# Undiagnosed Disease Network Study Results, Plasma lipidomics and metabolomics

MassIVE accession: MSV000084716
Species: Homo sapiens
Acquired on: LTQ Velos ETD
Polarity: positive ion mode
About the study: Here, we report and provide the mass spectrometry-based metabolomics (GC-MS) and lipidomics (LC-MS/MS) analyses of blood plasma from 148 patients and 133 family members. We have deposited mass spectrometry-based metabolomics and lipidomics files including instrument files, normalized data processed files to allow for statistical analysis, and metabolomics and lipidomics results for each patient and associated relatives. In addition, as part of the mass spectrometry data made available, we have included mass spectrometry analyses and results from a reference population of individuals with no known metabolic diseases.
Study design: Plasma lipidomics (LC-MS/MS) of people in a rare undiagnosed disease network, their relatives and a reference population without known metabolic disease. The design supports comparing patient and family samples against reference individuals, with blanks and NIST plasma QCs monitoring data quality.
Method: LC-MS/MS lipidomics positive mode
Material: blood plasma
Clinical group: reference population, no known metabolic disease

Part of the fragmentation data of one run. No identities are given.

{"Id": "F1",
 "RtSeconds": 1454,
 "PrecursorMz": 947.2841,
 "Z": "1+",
 "data": [[577.5590, 12], [635.4810, 8], [660.3011, 11], [708.4768, 33], [815.8234, 100], [816.7645, 9], [837.7859, 35], [838.8568, 14], [839.9180, 9], [864.9118, 15], [875.7954, 8], [886.6484, 32], [887.7310, 30], [888.8624, 15], [889.7677, 12], [897.7083, 9], [910.8654, 14], [911.8259, 54], [916.4661, 9], [917.5007, 8], [928.9329, 63], [929.9270, 43]]}

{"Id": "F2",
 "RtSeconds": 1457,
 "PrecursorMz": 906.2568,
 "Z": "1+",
 "data": [[124.9997, 3], [147.0658, 3], [149.0447, 18], [167.0549, 3], [184.0732, 100], [185.0767, 10], [207.0325, 3], [221.0843, 29], [225.0428, 17], [239.0947, 11], [266.9994, 5], [281.0506, 18], [285.0092, 12], [299.0615, 17], [341.0175, 32], [344.9767, 3], [355.0696, 42], [359.0281, 30], [400.9847, 8], [415.0364, 9], [429.0882, 13], [475.0010, 3]]}

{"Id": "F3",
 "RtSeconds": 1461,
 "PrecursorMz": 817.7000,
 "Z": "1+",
 "data": [[184.0458, 100], [185.0557, 32], [186.0385, 11], [799.7014, 30]]}

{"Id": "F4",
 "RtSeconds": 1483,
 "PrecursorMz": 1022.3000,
 "data": [[297.2798, 18], [575.7515, 17], [654.4421, 27], [664.5872, 100], [713.7245, 42], [723.6375, 21], [792.2324, 18], [849.7037, 18], [862.4050, 16], [893.6337, 25], [903.9369, 18], [922.8143, 24], [959.5307, 31], [961.9348, 56], [963.0231, 21], [983.9384, 32], [985.2886, 25], [986.2048, 53], [986.8808, 49], [990.1807, 17], [1004.0057, 56], [1004.8237, 92]]}

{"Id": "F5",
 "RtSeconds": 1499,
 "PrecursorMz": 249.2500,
 "data": [[118.1116, 33], [132.1332, 100], [203.2332, 3], [207.1293, 2], [231.1487, 16]]}

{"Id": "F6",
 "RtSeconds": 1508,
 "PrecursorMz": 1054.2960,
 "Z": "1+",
 "data": [[149.0447, 82], [221.0841, 90], [222.0844, 16], [225.0429, 55], [226.0431, 13], [239.0948, 34], [281.0508, 76], [282.0515, 26], [285.0090, 38], [299.0614, 71], [300.0621, 25], [341.0176, 55], [342.0172, 23], [344.9768, 14], [355.0696, 100], [356.0706, 41], [359.0280, 53], [360.0297, 21], [400.9846, 15], [415.0361, 25], [416.0372, 17], [429.0908, 14]]}

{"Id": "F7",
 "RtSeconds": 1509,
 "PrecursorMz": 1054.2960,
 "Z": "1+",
 "data": [[147.0649, 8], [149.0448, 60], [167.0553, 9], [207.0317, 9], [221.0842, 73], [225.0428, 46], [239.0947, 28], [266.9992, 8], [281.0507, 73], [285.0092, 35], [299.0613, 69], [324.9854, 5], [326.9640, 6], [341.0175, 47], [344.9765, 17], [355.0695, 100], [359.0284, 45], [400.9841, 18], [415.0370, 33], [418.9965, 7], [429.0875, 12], [475.0069, 6]]}

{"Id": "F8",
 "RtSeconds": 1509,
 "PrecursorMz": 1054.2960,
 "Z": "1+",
 "data": [[221.1483, 2], [249.0306, 3], [251.0753, 2], [265.0633, 2], [266.9982, 9], [269.0325, 3], [281.0483, 30], [285.0726, 6], [295.0518, 3], [299.0244, 11], [325.0406, 4], [340.9993, 15], [355.0680, 100], [359.0952, 3], [369.1262, 3], [415.1038, 6], [429.1013, 44], [503.0700, 44], [577.2453, 8], [1035.9261, 3], [1037.1385, 9]]}

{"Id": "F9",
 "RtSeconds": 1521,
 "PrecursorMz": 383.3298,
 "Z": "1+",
 "data": [[123.1344, 10], [157.1412, 6], [163.1943, 5], [183.2181, 6], [193.1883, 5], [209.1004, 5], [211.1611, 5], [239.2867, 7], [251.2023, 6], [253.2415, 15], [269.3030, 5], [281.3134, 6], [295.2566, 15], [309.2581, 7], [323.2314, 31], [324.3185, 6], [325.2805, 10], [327.1187, 52], [337.1603, 8], [347.3434, 8], [365.2720, 100], [366.1667, 6]]}

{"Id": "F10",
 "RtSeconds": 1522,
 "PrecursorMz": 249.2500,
 "data": [[118.1244, 28], [132.1419, 100], [203.1820, 2], [207.1351, 2], [231.1502, 13]]}

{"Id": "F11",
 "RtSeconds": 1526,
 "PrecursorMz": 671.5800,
 "data": [[233.2313, 3], [243.1897, 3], [259.2760, 3], [285.2338, 4], [287.2733, 3], [301.2312, 4], [303.2659, 55], [341.2905, 2], [355.3195, 3], [367.3620, 22], [369.3437, 100], [383.2927, 8], [395.3231, 5], [409.3062, 4], [451.3931, 3], [463.3624, 6], [477.3965, 4], [491.4703, 3], [503.4207, 3], [505.5526, 4], [559.4975, 4], [653.5415, 13]]}

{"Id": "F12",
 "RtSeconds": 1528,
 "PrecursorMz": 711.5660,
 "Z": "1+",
 "data": [[311.3444, 3], [325.2545, 18], [343.2866, 100], [344.0222, 2], [692.9906, 5], [693.8324, 7]]}

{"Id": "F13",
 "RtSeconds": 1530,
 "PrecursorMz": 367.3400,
 "data": [[133.0970, 56], [145.1294, 92], [147.1060, 76], [159.1151, 100], [161.1298, 27], [173.1150, 41], [187.2010, 30], [199.1135, 24], [201.1938, 31], [213.1684, 32], [219.2491, 66], [227.1762, 34], [233.2292, 23], [241.2133, 74], [247.2363, 28], [255.2419, 70], [271.2751, 23], [273.2681, 24], [283.2550, 21], [307.1878, 24], [311.3115, 33], [349.2863, 54]]}

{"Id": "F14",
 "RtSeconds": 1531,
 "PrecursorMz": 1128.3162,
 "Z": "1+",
 "data": [[149.0448, 84], [221.0843, 100], [222.0845, 23], [225.0428, 77], [226.0426, 15], [239.0947, 39], [266.9991, 16], [281.0507, 81], [282.0511, 22], [285.0093, 47], [299.0613, 68], [300.0623, 22], [341.0176, 68], [342.0179, 25], [344.9762, 19], [355.0696, 91], [356.0705, 40], [359.0280, 70], [360.0282, 28], [400.9843, 22], [415.0364, 22], [429.0886, 18]]}

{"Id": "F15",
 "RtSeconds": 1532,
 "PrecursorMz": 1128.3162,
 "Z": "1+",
 "data": [[147.0653, 8], [149.0447, 63], [167.0553, 12], [207.0321, 12], [221.0843, 83], [225.0429, 71], [239.0947, 36], [266.9996, 14], [281.0507, 70], [285.0093, 46], [299.0613, 65], [324.9879, 5], [326.9637, 7], [341.0175, 61], [344.9760, 17], [355.0698, 100], [359.0280, 62], [400.9850, 18], [415.0369, 32], [418.9950, 9], [429.0889, 17], [475.0053, 8]]}

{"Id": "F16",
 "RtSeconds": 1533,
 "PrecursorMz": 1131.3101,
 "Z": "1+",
 "data": [[149.0448, 93], [221.0842, 100], [222.0848, 29], [225.0429, 80], [226.0424, 23], [239.0945, 32], [281.0504, 60], [282.0515, 27], [285.0089, 48], [299.0614, 76], [300.0619, 26], [301.0582, 28], [341.0176, 49], [342.0180, 32], [343.0153, 22], [355.0695, 73], [356.0689, 53], [357.0666, 38], [359.0283, 56], [360.0283, 31], [361.0262, 26], [416.0351, 18]]}

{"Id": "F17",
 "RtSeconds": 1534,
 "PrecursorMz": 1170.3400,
 "data": [[423.2827, 18], [587.7156, 14], [751.2911, 16], [858.4779, 17], [869.7617, 20], [930.0881, 21], [980.4070, 16], [1009.1683, 15], [1031.0150, 27], [1042.2283, 14], [1054.1526, 24], [1084.8955, 20], [1108.3461, 22], [1110.2375, 71], [1112.0320, 26], [1121.3119, 29], [1124.2133, 19], [1126.1879, 19], [1134.7297, 55], [1136.1895, 15], [1152.1676, 100], [1152.9016, 55]]}

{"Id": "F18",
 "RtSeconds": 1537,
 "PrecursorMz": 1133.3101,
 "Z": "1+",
 "data": [[149.0449, 100], [221.0845, 74], [223.0810, 43], [225.0425, 74], [239.0941, 30], [281.0513, 54], [282.0512, 32], [283.0471, 36], [285.0100, 56], [287.0086, 26], [299.0617, 58], [301.0591, 35], [341.0200, 30], [342.0173, 40], [343.0155, 44], [355.0693, 43], [356.0717, 31], [357.0686, 67], [358.0668, 26], [359.0280, 35], [360.0299, 44], [361.0251, 42]]}

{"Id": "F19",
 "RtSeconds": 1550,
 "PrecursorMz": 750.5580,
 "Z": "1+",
 "data": [[432.5093, 10], [451.5245, 17], [453.5352, 16], [465.5233, 13], [479.5096, 51], [491.5137, 11], [493.5490, 40], [505.5092, 13], [507.5828, 54], [519.5748, 10], [535.5872, 15], [665.5520, 10], [689.8347, 15], [690.7440, 26], [692.6059, 11], [711.7889, 15], [712.7431, 21], [713.8350, 15], [715.7629, 13], [731.8768, 87], [732.8051, 100], [733.6688, 18]]}

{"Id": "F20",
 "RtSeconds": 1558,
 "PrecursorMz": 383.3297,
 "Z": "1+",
 "data": [[123.1066, 1], [137.1134, 1], [157.1423, 1], [163.1473, 1], [193.2091, 1], [239.1825, 1], [247.2762, 1], [253.0843, 2], [257.2980, 1], [271.2161, 1], [295.2321, 1], [309.2589, 1], [323.2343, 3], [325.1992, 1], [327.1430, 6], [337.2670, 1], [341.2766, 1], [347.2858, 1], [364.7076, 1], [365.3239, 11], [366.2061, 1], [383.3348, 100]]}

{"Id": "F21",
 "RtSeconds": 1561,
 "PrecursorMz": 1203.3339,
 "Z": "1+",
 "data": [[281.0238, 46], [282.0827, 19], [282.9943, 10], [299.0659, 17], [325.0918, 10], [326.1883, 9], [327.0293, 10], [341.1051, 28], [342.0756, 9], [343.0584, 10], [355.1256, 70], [356.0812, 30], [357.1039, 23], [415.0548, 12], [429.0966, 100], [430.1172, 58], [431.1838, 52], [503.1625, 49], [504.2381, 41], [505.2067, 31], [1186.1869, 45], [1187.3605, 40]]}

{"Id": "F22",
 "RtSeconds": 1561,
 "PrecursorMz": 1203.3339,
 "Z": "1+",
 "data": [[267.0080, 13], [281.0734, 38], [282.1652, 8], [299.0714, 9], [299.9597, 6], [324.9864, 7], [341.0863, 14], [342.0576, 9], [355.0416, 69], [356.0988, 35], [369.1503, 7], [370.3025, 6], [429.0643, 100], [430.0380, 48], [502.9844, 51], [504.0855, 34], [561.6761, 8], [1143.0349, 11], [1143.9653, 7], [1167.2963, 10], [1185.0228, 31], [1186.0444, 33]]}

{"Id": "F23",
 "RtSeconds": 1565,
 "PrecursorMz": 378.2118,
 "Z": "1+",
 "data": [[95.0857, 35], [97.0645, 74], [99.0437, 100], [101.0585, 40], [102.0760, 34], [109.1028, 34], [115.0753, 56], [119.0850, 30], [124.9562, 32], [131.0701, 37], [141.0916, 46], [171.0369, 32], [243.9158, 33], [324.2021, 37], [360.1149, 45], [360.1812, 56], [360.2470, 36], [360.2899, 32]]}

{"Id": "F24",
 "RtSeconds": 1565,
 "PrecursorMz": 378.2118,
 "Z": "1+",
 "data": [[97.1161, 10], [99.0775, 15], [109.1337, 7], [111.1235, 8], [113.0856, 13], [115.0491, 15], [123.1090, 8], [137.1117, 9], [140.9432, 11], [157.1923, 14], [171.1055, 7], [195.1601, 7], [248.2132, 8], [290.1815, 10], [318.2833, 25], [319.2988, 23], [332.1516, 9], [336.3428, 8], [343.2960, 13], [359.3716, 16], [360.2617, 100], [361.2469, 69]]}

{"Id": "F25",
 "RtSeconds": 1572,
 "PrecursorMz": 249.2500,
 "data": [[118.1341, 27], [132.1693, 100], [203.1578, 3], [231.1347, 10]]}

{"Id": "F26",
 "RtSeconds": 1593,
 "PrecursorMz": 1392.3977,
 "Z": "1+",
 "data": [[745.9232, 20], [820.4342, 18], [885.9303, 19], [939.0349, 22], [964.2964, 18], [1050.8531, 22], [1052.0796, 23], [1054.8466, 23], [1082.7961, 23], [1096.9304, 26], [1120.1470, 19], [1274.4727, 23], [1296.5070, 24], [1318.6272, 34], [1327.3889, 71], [1328.3706, 28], [1332.4584, 95], [1348.2361, 36], [1356.3179, 58], [1373.1305, 32], [1374.3058, 100], [1375.4401, 58]]}

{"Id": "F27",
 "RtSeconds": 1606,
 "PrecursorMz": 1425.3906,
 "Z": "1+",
 "data": [[325.0685, 14], [326.0498, 6], [327.0156, 13], [341.0994, 43], [342.0496, 12], [343.0617, 10], [355.0872, 87], [356.1177, 34], [357.0677, 22], [359.0370, 8], [360.0711, 8], [369.2643, 10], [415.1236, 9], [429.0885, 100], [430.0883, 39], [431.1742, 26], [503.1155, 52], [504.2115, 26], [505.0915, 14], [1392.8922, 7], [1408.2936, 9], [1409.3123, 9]]}

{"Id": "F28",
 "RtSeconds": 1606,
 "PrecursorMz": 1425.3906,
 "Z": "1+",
 "data": [[325.0869, 14], [326.1330, 5], [326.9950, 6], [328.0024, 5], [341.1141, 31], [342.1036, 11], [345.3912, 6], [355.0762, 91], [356.1250, 25], [359.2135, 8], [369.2034, 8], [370.1625, 3], [415.1108, 6], [416.1182, 6], [429.1245, 100], [430.0856, 39], [503.2049, 43], [504.2301, 28], [577.2081, 4], [1170.2524, 3], [1407.2820, 6], [1408.3474, 9]]}

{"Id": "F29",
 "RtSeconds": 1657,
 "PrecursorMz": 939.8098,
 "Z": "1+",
 "data": [[109.1001, 37], [126.0104, 20], [148.0608, 24], [160.9821, 20], [185.2379, 22], [243.2652, 26], [286.7510, 22], [291.2317, 100], [324.6799, 24], [369.7175, 22], [381.9991, 23], [422.8536, 25], [535.7571, 21], [709.5214, 21], [778.3278, 22], [843.5328, 20]]}

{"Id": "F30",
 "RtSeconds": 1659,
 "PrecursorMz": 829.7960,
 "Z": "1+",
 "data": [[95.0852, 7], [109.1008, 4], [121.1010, 2], [123.1167, 3], [135.1166, 2], [225.2211, 11], [254.2858, 2], [272.2962, 8], [299.2579, 3], [523.4716, 43], [570.5463, 100]]}

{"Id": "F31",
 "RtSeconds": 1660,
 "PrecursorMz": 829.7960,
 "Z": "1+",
 "data": [[523.6309, 42], [524.5482, 9], [570.6868, 100], [571.4700, 23], [812.8847, 6]]}

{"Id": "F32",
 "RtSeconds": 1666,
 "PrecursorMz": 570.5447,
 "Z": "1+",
 "data": [[123.1251, 5], [135.0913, 9], [151.1076, 4], [207.1994, 6], [225.1907, 51], [254.3126, 22], [271.2137, 10], [272.2793, 100], [299.2394, 23], [328.3437, 18], [496.4672, 13], [553.5010, 8]]}

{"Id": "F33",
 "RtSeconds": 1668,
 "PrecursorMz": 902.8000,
 "data": [[576.7086, 2], [577.6650, 2], [601.6509, 34], [602.6750, 100], [603.6439, 86], [604.6351, 41], [605.6418, 32], [628.6482, 3], [629.6647, 3], [866.9578, 4], [867.9626, 11], [884.9207, 35], [885.9448, 80], [886.6248, 2]]}

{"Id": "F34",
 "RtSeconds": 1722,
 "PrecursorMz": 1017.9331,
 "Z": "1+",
 "data": [[243.1895, 2], [369.3676, 100], [493.5092, 8], [565.6202, 7], [635.8008, 3], [647.6588, 27], [649.6592, 61], [661.7503, 3], [729.8677, 4], [737.8159, 3], [959.9826, 9], [999.9808, 3]]}

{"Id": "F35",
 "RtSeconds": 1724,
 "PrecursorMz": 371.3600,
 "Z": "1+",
 "data": [[135.1311, 44], [136.1006, 34], [147.0981, 35], [148.1366, 36], [149.1220, 41], [161.1675, 38], [162.1834, 48], [175.1788, 33], [189.2152, 34], [190.1936, 41], [216.2017, 48], [230.1937, 33], [234.2372, 50], [243.2671, 40], [244.2373, 100], [245.2554, 50], [258.2556, 61], [259.2665, 58], [260.2946, 66], [261.2568, 37], [274.2740, 51], [288.3310, 55]]}

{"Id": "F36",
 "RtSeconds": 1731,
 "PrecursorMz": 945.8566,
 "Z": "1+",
 "data": [[575.6046, 42], [576.7073, 17], [601.5988, 7], [603.7346, 9], [604.7379, 7], [645.7587, 27], [646.8837, 27], [647.7476, 12], [648.8500, 10], [673.6205, 24], [674.7343, 10], [815.6542, 7], [860.0130, 7], [860.9196, 9], [884.9161, 56], [885.9576, 100], [887.0735, 17], [887.8674, 8], [901.9717, 7], [927.1953, 14], [927.9973, 52], [929.0159, 31]]}

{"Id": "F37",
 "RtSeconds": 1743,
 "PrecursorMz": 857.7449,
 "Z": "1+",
 "data": [[151.0753, 13], [165.0909, 100], [175.0753, 28], [177.0910, 15], [179.1066, 43], [189.0909, 9], [191.1064, 6], [203.1067, 5], [205.1222, 7], [217.1221, 5], [219.1378, 7], [245.1528, 3], [325.1433, 3], [415.3563, 3], [441.3725, 53], [443.3878, 17], [551.5033, 8], [573.4847, 6], [579.5336, 13], [591.4398, 11], [601.5162, 10], [857.7546, 65]]}

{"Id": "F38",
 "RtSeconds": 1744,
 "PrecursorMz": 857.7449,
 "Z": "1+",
 "data": [[179.1673, 3], [189.0786, 2], [245.2077, 3], [415.3018, 3], [417.4528, 3], [429.3712, 2], [441.4001, 100], [443.3911, 17], [573.5377, 12], [577.5133, 2], [579.4767, 4], [591.4775, 81], [593.5081, 10], [601.5825, 19], [797.5898, 2], [839.8496, 4]]}

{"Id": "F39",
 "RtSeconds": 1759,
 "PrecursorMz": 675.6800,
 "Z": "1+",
 "data": [[305.2437, 93], [306.2220, 100], [307.2126, 34], [369.4463, 3], [370.3410, 4], [371.3808, 3], [657.5287, 3], [658.4935, 3]]}

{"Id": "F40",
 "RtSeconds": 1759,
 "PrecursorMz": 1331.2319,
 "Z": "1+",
 "data": [[423.4878, 19], [502.6661, 19], [543.1741, 16], [563.9019, 22], [645.7602, 16], [673.6850, 100], [680.8144, 47], [774.6161, 17], [852.8714, 29], [904.7707, 17], [908.7059, 23], [1034.8882, 19], [1239.4160, 23], [1244.6345, 19], [1246.9735, 29], [1273.4929, 23], [1281.2129, 24], [1285.0426, 19], [1286.7843, 17], [1289.9021, 28], [1295.9667, 24], [1313.3834, 95]]}

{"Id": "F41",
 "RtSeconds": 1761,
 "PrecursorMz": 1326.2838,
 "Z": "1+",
 "data": [[577.7736, 62], [603.5123, 71], [674.8146, 100], [805.3831, 41], [852.2523, 76], [896.9556, 98], [961.3904, 35], [964.2482, 44], [980.7202, 57], [1008.5148, 97], [1010.9879, 79], [1070.0129, 63], [1082.5702, 84], [1088.9640, 42], [1125.0833, 73], [1264.3201, 36], [1267.0696, 81], [1270.4259, 82], [1273.6732, 59], [1307.0453, 92], [1308.3967, 86], [1309.0179, 70]]}

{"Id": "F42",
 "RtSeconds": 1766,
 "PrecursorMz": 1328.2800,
 "data": [[352.2627, 46], [487.3164, 62], [525.5430, 51], [552.7667, 37], [673.9119, 66], [758.1090, 55], [898.6223, 61], [908.1353, 68], [959.5470, 78], [988.8616, 40], [1154.2351, 35], [1180.4934, 72], [1207.4740, 57], [1227.8763, 67], [1251.1539, 58], [1268.2100, 73], [1269.2914, 96], [1270.1245, 53], [1287.6864, 44], [1290.9395, 62], [1310.0862, 57], [1311.2118, 100]]}

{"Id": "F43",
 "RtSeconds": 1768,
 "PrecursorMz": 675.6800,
 "data": [[135.1169, 2], [147.1171, 5], [148.1204, 3], [149.1322, 5], [161.1324, 5], [162.1355, 3], [175.1480, 2], [305.2450, 89], [306.2481, 100], [307.2512, 27], [369.3508, 13], [370.3545, 22], [371.3579, 11]]}

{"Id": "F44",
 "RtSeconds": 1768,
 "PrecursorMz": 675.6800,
 "data": [[305.3241, 100], [306.2819, 95], [307.2645, 27], [370.4392, 5]]}

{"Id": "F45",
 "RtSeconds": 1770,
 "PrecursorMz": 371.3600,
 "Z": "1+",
 "data": [[135.1279, 40], [147.1197, 35], [149.1140, 32], [161.1525, 39], [162.1589, 44], [176.1605, 37], [190.1895, 41], [203.1790, 33], [204.1905, 45], [216.1694, 48], [230.2378, 35], [234.2000, 43], [243.2254, 41], [244.2095, 100], [245.2140, 58], [258.2498, 61], [259.2462, 47], [260.2770, 69], [261.2566, 35], [274.3430, 42], [288.2741, 49], [289.2651, 32]]}

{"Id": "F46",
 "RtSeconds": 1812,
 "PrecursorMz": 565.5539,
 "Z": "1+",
 "data": [[155.1600, 11], [169.1288, 12], [253.1508, 17], [281.2257, 35], [291.3214, 12], [297.3434, 12], [309.3320, 66], [327.3895, 11], [377.2622, 11], [427.4327, 12], [435.3041, 16], [477.3895, 15], [483.3756, 16], [505.3244, 60], [506.2775, 12], [507.3837, 37], [519.4965, 12], [521.0807, 16], [529.5290, 11], [547.3969, 97], [548.3783, 100], [557.2271, 15]]}

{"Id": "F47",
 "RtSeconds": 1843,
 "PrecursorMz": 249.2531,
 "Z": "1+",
 "data": [[118.1449, 30], [132.1339, 100], [207.1793, 2], [231.1627, 11]]}

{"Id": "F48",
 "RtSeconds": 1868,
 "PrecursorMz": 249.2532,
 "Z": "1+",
 "data": [[118.1364, 30], [132.1336, 100], [231.1305, 10]]}

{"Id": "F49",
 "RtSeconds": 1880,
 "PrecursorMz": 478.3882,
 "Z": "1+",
 "data": [[365.2429, 6], [377.3796, 7], [389.1348, 9], [390.2849, 5], [391.2613, 10], [393.2792, 6], [394.0260, 5], [415.4675, 6], [417.7015, 13], [418.4211, 20], [419.2080, 17], [420.2681, 18], [421.1647, 20], [427.3272, 5], [433.3801, 9], [435.2275, 7], [437.2108, 6], [442.1944, 10], [443.2513, 15], [460.3466, 45], [461.2142, 57], [478.3819, 100]]}

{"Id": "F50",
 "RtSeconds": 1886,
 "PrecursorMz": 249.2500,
 "data": [[132.1334, 100], [203.2081, 2], [221.1030, 2], [231.1745, 10]]}

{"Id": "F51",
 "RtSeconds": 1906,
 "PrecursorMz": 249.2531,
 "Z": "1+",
 "data": [[118.1258, 28], [132.1349, 100], [207.0844, 2], [231.1389, 11], [249.2498, 2]]}

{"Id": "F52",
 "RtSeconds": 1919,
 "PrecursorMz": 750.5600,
 "data": [[128.8457, 37], [133.1439, 39], [257.3208, 36], [275.9622, 42], [282.2415, 38], [283.2633, 100], [300.8593, 34], [371.3306, 37], [401.9488, 33], [520.6624, 43], [525.2053, 40], [536.0494, 38], [570.1714, 39], [689.5303, 68], [732.7563, 95], [738.7279, 40]]}

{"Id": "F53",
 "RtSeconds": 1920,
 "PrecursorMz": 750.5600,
 "data": [[479.4408, 10], [493.4639, 16], [506.0929, 9], [522.3406, 10], [562.4432, 11], [620.2684, 17], [645.8616, 12], [662.3879, 11], [665.3174, 39], [676.4130, 17], [689.7172, 23], [690.5737, 58], [691.5501, 17], [692.3816, 36], [701.8079, 9], [706.5006, 19], [714.2264, 16], [715.3649, 24], [731.7980, 37], [732.6925, 100], [733.6188, 45], [741.6432, 10]]}

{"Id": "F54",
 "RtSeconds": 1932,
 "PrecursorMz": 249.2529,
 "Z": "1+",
 "data": [[118.1009, 29], [132.1114, 100], [203.1411, 2], [207.1957, 2], [231.1633, 11]]}

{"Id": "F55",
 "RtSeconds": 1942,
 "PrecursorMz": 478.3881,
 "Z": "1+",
 "data": [[307.2627, 5], [347.1761, 5], [361.1393, 6], [365.1492, 7], [389.3985, 6], [391.2626, 8], [393.2237, 14], [417.4132, 8], [418.2072, 27], [419.1967, 26], [420.2574, 18], [421.2209, 19], [433.3830, 7], [434.3034, 6], [435.3316, 8], [442.4655, 10], [443.2899, 19], [459.4575, 18], [460.3179, 58], [461.2431, 70], [469.5297, 8], [478.3826, 100]]}

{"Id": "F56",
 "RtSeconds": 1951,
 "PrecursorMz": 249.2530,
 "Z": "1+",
 "data": [[118.1346, 28], [132.1283, 100], [207.1830, 2], [231.1619, 11]]}

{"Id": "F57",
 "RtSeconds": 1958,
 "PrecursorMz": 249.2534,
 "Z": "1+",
 "data": [[118.1473, 30], [132.1467, 100], [203.1716, 3], [207.1266, 3], [231.1839, 10]]}

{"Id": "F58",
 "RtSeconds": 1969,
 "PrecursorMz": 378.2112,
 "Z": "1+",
 "data": [[93.8672, 31], [99.0436, 81], [109.9287, 36], [110.9413, 44], [130.0468, 42], [155.9393, 37], [234.8469, 35], [317.1476, 53], [318.1779, 48], [319.1264, 36], [319.1576, 42], [326.1830, 35], [360.2222, 63], [360.2897, 100]]}

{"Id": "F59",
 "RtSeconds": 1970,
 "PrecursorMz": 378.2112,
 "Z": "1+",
 "data": [[95.0767, 7], [97.1166, 8], [99.0517, 22], [113.0920, 11], [115.0817, 10], [123.1178, 12], [141.1827, 9], [157.1732, 8], [195.1720, 12], [248.1335, 9], [289.2523, 12], [290.2872, 10], [293.1169, 13], [318.1742, 33], [319.1580, 33], [320.2713, 11], [334.2197, 7], [342.3831, 9], [343.2247, 11], [359.3388, 12], [360.2925, 100], [361.2243, 49]]}

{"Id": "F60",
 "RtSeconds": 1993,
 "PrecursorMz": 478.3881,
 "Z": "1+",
 "data": [[169.1939, 4], [365.2142, 4], [375.9157, 4], [377.1906, 4], [391.2994, 7], [393.3241, 6], [418.2462, 20], [419.2254, 20], [420.3805, 15], [421.3443, 14], [422.2871, 5], [433.3618, 8], [434.3387, 6], [435.3014, 9], [436.3978, 5], [437.2732, 4], [442.4154, 6], [443.2264, 14], [460.3986, 53], [461.3190, 55], [462.4200, 4], [478.3922, 100]]}

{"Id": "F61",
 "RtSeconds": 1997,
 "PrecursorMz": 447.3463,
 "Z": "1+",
 "data": [[99.0908, 29], [115.1443, 3], [123.0265, 3], [141.0877, 92], [142.1392, 49], [148.9927, 7], [169.1650, 7], [289.0996, 73], [290.1621, 100], [307.1971, 16], [308.2434, 31], [318.3040, 4], [363.1953, 4], [371.2679, 4], [388.2150, 8], [389.1061, 4], [390.1031, 6], [403.2631, 3], [413.2213, 10], [429.7085, 8], [430.3750, 21], [431.2103, 20]]}

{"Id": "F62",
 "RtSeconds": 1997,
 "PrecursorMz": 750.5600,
 "data": [[105.0057, 34], [120.0429, 36], [126.8263, 37], [145.1867, 33], [206.0055, 33], [217.0503, 37], [278.1726, 38], [283.2617, 100], [307.1248, 41], [373.0558, 36], [656.2487, 36], [672.8936, 41], [689.5345, 73], [690.5345, 49], [732.7650, 56]]}

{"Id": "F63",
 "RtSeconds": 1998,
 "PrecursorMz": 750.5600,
 "data": [[493.3809, 13], [494.5154, 9], [564.5550, 10], [620.3792, 10], [626.6514, 9], [663.7124, 9], [665.2694, 32], [674.4700, 8], [676.4463, 8], [687.2518, 10], [689.7839, 37], [690.5394, 35], [691.4907, 10], [692.5030, 22], [704.9304, 8], [706.4808, 9], [714.0675, 8], [714.7102, 11], [715.4496, 11], [731.6885, 19], [732.7326, 100], [733.6339, 26]]}

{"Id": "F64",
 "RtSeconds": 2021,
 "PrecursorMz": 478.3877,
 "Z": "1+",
 "data": [[321.2844, 6], [377.3479, 5], [390.3973, 5], [391.3180, 10], [393.2579, 10], [404.3484, 6], [417.4383, 7], [418.2477, 22], [419.1816, 27], [420.2673, 15], [421.2162, 12], [433.4663, 9], [434.2456, 10], [435.2470, 6], [437.2924, 5], [442.3549, 6], [443.3304, 17], [459.5298, 18], [460.4218, 60], [461.3119, 60], [469.5082, 10], [478.3806, 100]]}

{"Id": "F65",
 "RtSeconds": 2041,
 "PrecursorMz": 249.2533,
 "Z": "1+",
 "data": [[118.1313, 32], [132.1191, 100], [189.1329, 3], [203.1771, 2], [231.2003, 12]]}

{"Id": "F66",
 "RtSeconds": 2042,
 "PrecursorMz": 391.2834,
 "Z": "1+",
 "data": [[71.0792, 14], [113.1003, 30], [148.9938, 100], [149.9944, 49], [167.0527, 18], [167.9376, 7], [195.1329, 6], [261.2638, 7], [262.1292, 18], [279.1418, 40], [280.1443, 86], [307.1015, 5], [332.2300, 14], [333.2070, 7], [334.2555, 9], [348.1786, 6], [351.1965, 5], [356.3355, 6], [357.2198, 7], [373.3067, 10], [374.2480, 41], [375.1602, 25]]}
